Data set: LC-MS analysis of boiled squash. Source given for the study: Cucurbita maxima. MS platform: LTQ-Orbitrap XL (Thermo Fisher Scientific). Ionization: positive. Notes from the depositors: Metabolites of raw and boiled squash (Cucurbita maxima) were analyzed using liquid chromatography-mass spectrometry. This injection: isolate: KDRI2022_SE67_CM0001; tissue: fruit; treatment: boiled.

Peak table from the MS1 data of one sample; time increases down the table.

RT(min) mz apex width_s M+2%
4.30 176.032 7.3e4 93 -
4.33 145.607 1.8e5 12 -
4.33 308.218 1.3e5 13 -
4.33 208.087 1.1e5 13 -
4.33 265.145 1.0e5 15 44
4.33 112.112 7.0e4 10 -
4.36 160.181 9.8e4 10 -
4.38 184.181 2.6e5 12 -
4.38 213.207 1.6e5 12 -
4.38 174.136 1.1e5 17 -
4.41 243.218 8.8e4 12 -
4.47 257.233 3.5e5 12 -
4.50 120.607 1.4e5 12 -
4.50 235.187 6.5e4 17 -
4.50 129.120 6.5e4 14 -
4.59 153.032 2.6e5 5 -
4.61 125.986 4.7e5 5 -
4.61 411.203 2.3e5 29 -
4.61 411.454 2.3e5 29 -
4.64 563.340 6.5e4 24 -
4.67 151.031 3.8e5 10 -
4.67 239.016 3.3e5 12 -
4.67 123.040 2.6e5 6 -
4.67 311.969 2.1e5 15 47
4.67 126.528 1.0e5 18 -
4.67 262.933 9.4e4 11 -
4.67 241.014 8.7e4 12 -
4.67 117.522 6.9e4 9 -
4.67 243.988 5.9e4 21 -
4.69 197.990 1.3e5 18 -
4.69 338.970 1.3e5 6 -
4.69 216.000 9.0e4 13 -
4.71 187.081 1.5e5 15 -
4.71 533.917 9.7e4 9 -
4.71 539.931 9.0e4 13 -
4.71 253.983 8.7e4 10 -
4.71 431.937 8.4e4 10 -
4.71 122.532 8.1e4 21 -
4.71 280.979 6.8e4 10 -
4.71 152.041 6.4e4 9 -
4.71 432.936 6.4e4 10 -
4.71 380.962 6.3e4 9 -
4.74 132.998 4.5e5 12 10
4.74 562.336 3.1e5 24 -
4.74 202.971 2.8e5 12 -
4.74 402.936 1.2e5 12 -
4.74 223.980 1.2e5 13 -
4.74 417.939 1.0e5 10 -
4.74 127.003 9.9e4 10 -
4.74 585.892 8.5e4 12 -
4.74 260.010 7.9e4 12 -
4.74 220.981 7.6e4 15 -
4.74 453.947 7.6e4 9 -
4.74 537.935 7.0e4 12 -
4.74 556.896 6.9e4 9 -
4.74 288.956 6.8e4 13 -
4.74 131.521 6.6e4 13 -
4.74 501.903 6.1e4 4 -
4.74 403.937 6.1e4 10 -
4.76 114.988 4.8e5 12 11
4.76 157.015 3.8e5 15 -
4.76 257.977 3.1e5 10 -
4.76 286.958 2.4e5 12 -
4.76 269.011 2.1e5 12 -
4.76 400.939 2.1e5 12 -
4.76 143.050 1.9e5 16 -
4.76 499.906 1.8e5 12 -
4.76 146.030 1.6e5 12 -
4.76 122.537 1.4e5 19 -
4.76 174.025 1.3e5 15 -
4.76 171.067 1.3e5 10 -
4.76 469.914 1.2e5 9 -
4.76 249.045 1.2e5 15 -
4.76 252.984 1.2e5 12 -
4.76 532.418 1.1e5 9 -
4.76 447.934 1.1e5 9 -
4.76 584.890 1.0e5 12 -
4.76 224.986 1.0e5 7 -
4.76 224.985 9.3e4 10 -
4.76 243.020 9.0e4 12 -
4.76 431.437 8.8e4 9 -
4.76 397.957 8.6e4 9 -
4.76 245.995 8.6e4 10 -
4.76 451.950 8.2e4 10 -
4.76 554.898 8.2e4 7 -
4.76 531.419 7.7e4 9 -
4.76 184.952 7.7e4 10 -
4.76 253.484 7.4e4 10 -
4.76 188.023 6.9e4 12 -
4.76 147.558 6.6e4 21 -
4.76 266.012 6.0e4 10 -
4.76 540.932 5.9e4 13 -
4.79 171.992 6.0e5 12 -
4.79 123.040 5.5e5 9 11
4.79 496.909 5.0e5 10 -
4.79 284.046 4.6e5 12 22
4.79 383.929 4.2e5 12 -
4.79 283.026 4.1e5 12 25
4.79 384.925 4.0e5 12 29
4.79 410.923 4.0e5 12 58
4.79 270.945 3.8e5 12 12
4.79 280.993 3.3e5 12 -
4.79 269.949 3.3e5 12 -
4.79 353.947 3.1e5 10 29
4.79 170.047 3.1e5 7 -
4.79 139.527 3.0e5 16 -
4.79 497.909 2.9e5 10 -
4.79 130.522 2.8e5 10 -
4.79 498.906 2.8e5 12 -
4.79 143.997 2.5e5 12 -
4.79 398.906 2.5e5 9 28
4.79 227.984 2.4e5 12 -
4.79 183.061 2.3e5 12 -
4.79 395.960 2.1e5 10 -
4.79 427.950 2.1e5 10 -
4.79 306.956 2.1e5 9 -
4.79 468.914 1.8e5 10 -
4.79 582.894 1.7e5 9 -
4.79 475.428 1.5e5 7 -
4.79 142.035 1.5e5 12 -
4.79 129.040 1.4e5 13 -
4.79 165.051 1.4e5 9 -
4.79 439.932 1.4e5 7 -
4.79 312.920 1.3e5 10 -
4.79 512.886 1.3e5 9 53
4.79 401.939 1.2e5 12 -
4.79 296.943 1.2e5 12 -
4.79 367.963 1.2e5 9 -
4.79 269.994 1.1e5 12 -
4.79 192.062 1.1e5 12 -
4.79 547.416 1.0e5 7 -
4.79 131.542 9.9e4 13 -
4.79 668.879 9.8e4 9 55
4.79 396.961 9.7e4 9 -
4.79 524.903 9.6e4 10 -
4.79 243.959 9.5e4 9 -
4.79 182.956 9.4e4 9 -
4.79 194.975 9.1e4 12 -
4.79 531.920 9.0e4 9 -
4.79 519.920 8.9e4 7 -
4.79 417.439 8.8e4 9 -
4.79 287.959 8.7e4 13 -
4.79 129.979 8.7e4 10 -
4.79 471.912 8.2e4 7 -
4.79 461.931 8.1e4 9 -
4.79 339.468 7.7e4 10 -
4.79 518.421 7.6e4 7 -
4.79 314.953 7.6e4 12 -
4.79 117.997 7.5e4 13 -
4.79 225.981 7.2e4 10 -
4.79 447.433 7.1e4 6 -
4.79 140.028 7.0e4 10 -
4.79 612.886 6.9e4 7 -
4.79 500.903 6.7e4 13 -
4.79 540.407 6.5e4 9 -
4.79 538.936 6.5e4 10 -
4.79 240.953 6.4e4 12 -
4.79 185.023 6.2e4 10 -
4.79 611.889 6.2e4 7 -
4.79 124.024 6.0e4 12 -
4.79 671.878 6.0e4 7 -
4.79 224.982 5.9e4 12 -
4.81 263.933 5.8e5 9 76
4.81 251.160 4.8e5 7 -
4.81 149.953 3.8e5 12 -
4.81 218.984 3.4e5 12 -
4.81 190.979 3.3e5 10 -
4.81 304.960 3.2e5 9 -
4.81 192.976 2.3e5 9 -
4.81 149.597 2.2e5 7 -
4.81 216.951 2.2e5 12 -
4.81 201.974 2.1e5 13 -
4.81 267.929 1.8e5 10 -
4.81 119.014 1.7e5 15 -
4.81 117.078 1.7e5 6 -
4.81 105.003 1.3e5 15 -
4.81 426.901 1.2e5 12 51
4.81 134.045 1.1e5 18 -
4.81 470.910 1.1e5 12 -
4.81 583.895 1.0e5 9 -
4.81 366.965 9.8e4 9 -
4.81 546.416 9.7e4 10 -
4.81 219.984 9.5e4 13 -
4.81 418.938 9.4e4 9 -
4.81 308.955 9.2e4 12 -
4.81 298.187 8.7e4 6 -
4.81 432.435 8.6e4 12 -
4.81 130.965 7.6e4 13 -
4.81 138.511 7.4e4 12 -
4.81 355.980 7.1e4 13 -
4.81 289.984 6.2e4 12 -
4.81 426.426 6.0e4 10 -
4.81 419.937 5.9e4 10 -
4.81 545.917 5.8e4 7 -
4.83 255.939 2.2e5 9 -
4.83 151.950 2.1e5 12 -
4.83 153.948 1.1e5 13 -
4.83 279.911 7.0e4 6 -
4.83 110.000 6.8e4 15 -
4.86 215.993 1.9e5 19 -
